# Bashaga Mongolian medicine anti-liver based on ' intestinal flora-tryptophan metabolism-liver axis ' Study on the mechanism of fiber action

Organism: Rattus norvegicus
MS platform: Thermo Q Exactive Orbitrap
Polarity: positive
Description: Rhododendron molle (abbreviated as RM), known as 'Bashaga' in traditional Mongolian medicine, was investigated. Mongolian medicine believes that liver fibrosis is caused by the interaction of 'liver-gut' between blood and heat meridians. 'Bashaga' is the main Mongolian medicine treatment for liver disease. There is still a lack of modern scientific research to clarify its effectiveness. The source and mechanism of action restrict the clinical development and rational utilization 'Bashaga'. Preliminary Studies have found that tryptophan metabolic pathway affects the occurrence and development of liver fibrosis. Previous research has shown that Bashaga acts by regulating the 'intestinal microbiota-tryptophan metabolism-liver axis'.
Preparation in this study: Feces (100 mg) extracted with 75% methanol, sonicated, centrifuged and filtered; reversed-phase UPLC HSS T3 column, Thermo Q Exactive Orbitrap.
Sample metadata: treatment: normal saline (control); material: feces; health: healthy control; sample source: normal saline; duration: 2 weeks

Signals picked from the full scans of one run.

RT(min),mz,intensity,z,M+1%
8.87,498.1458,7.7e5,-,-
8.87,437.2215,7.6e5,-,-
8.87,639.4858,7.3e5,-,-
8.87,129.0913,6.0e5,-,-
8.87,205.1954,5.6e5,-,-
8.87,832.5264,5.5e5,1,52
8.87,339.2893,5.4e5,-,-
8.87,411.3263,5.2e5,-,-
8.87,395.2232,5.1e5,-,-
8.87,380.2097,5.0e5,-,-
8.87,291.2322,3.8e5,-,-
8.87,137.1327,3.5e5,-,-
8.87,151.1484,3.1e5,-,-
8.87,659.4533,2.6e5,-,-
8.87,307.2269,2.5e5,-,-
8.87,447.3475,2.5e5,-,-
8.87,349.2352,2.0e5,-,-
8.87,447.2906,1.9e5,-,-
8.87,433.3319,1.8e5,-,-
8.87,514.3224,1.5e5,-,-
8.90,191.1797,1.8e6,-,-
8.90,135.1171,1.5e6,-,-
8.90,121.1016,1.1e6,-,-
8.90,231.1746,9.7e5,-,-
8.90,193.1590,7.6e5,-,-
8.90,481.2930,7.5e5,-,-
8.90,207.1747,7.2e5,-,-
8.90,573.4084,6.9e5,2,75
8.90,498.3225,6.8e5,-,-
8.90,177.1277,6.6e5,-,-
8.90,147.1171,5.6e5,-,-
8.90,109.1018,5.3e5,-,-
8.90,161.1327,5.3e5,-,-
8.90,397.3470,5.1e5,-,-
8.90,123.1171,4.7e5,-,-
8.90,217.1591,4.6e5,-,-
8.90,379.3362,4.3e5,-,-
8.90,159.1171,4.2e5,-,-
8.90,501.3561,4.2e5,-,-
8.90,191.1434,4.1e5,-,-
